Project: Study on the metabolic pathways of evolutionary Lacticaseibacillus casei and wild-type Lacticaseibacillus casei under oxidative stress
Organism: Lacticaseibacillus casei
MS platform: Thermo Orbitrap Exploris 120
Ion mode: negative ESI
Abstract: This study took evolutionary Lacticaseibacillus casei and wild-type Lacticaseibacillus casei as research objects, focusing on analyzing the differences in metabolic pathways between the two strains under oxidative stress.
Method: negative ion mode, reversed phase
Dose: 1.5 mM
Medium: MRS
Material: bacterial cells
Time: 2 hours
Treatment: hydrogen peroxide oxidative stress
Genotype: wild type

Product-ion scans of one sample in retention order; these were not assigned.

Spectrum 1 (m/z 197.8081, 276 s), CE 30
197.808 999
162.839 719
160.842 278

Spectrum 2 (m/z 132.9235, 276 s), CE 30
115.921 999
132.923 325
100.934 258

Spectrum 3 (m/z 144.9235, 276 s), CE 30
100.934 999

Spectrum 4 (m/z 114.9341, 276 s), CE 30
114.934 999
97.931 20
99.926 13
71.014 8

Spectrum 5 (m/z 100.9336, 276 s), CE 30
100.934 999
73.030 17
59.014 6

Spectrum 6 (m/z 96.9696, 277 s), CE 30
96.970 999
78.959 881

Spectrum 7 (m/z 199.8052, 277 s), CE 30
199.805 999
162.839 514
164.836 473
155.144 20
156.103 15

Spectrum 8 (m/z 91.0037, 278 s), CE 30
44.998 999

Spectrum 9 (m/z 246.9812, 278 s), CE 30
246.981 999
130.993 655

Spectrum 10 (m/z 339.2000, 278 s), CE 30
339.199 999
199.851 6

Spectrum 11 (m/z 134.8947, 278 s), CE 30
134.895 999
134.866 46
134.047 12
135.031 11
134.922 8

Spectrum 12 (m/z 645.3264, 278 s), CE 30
645.326 999
171.006 861
152.996 332
553.279 286
78.959 178
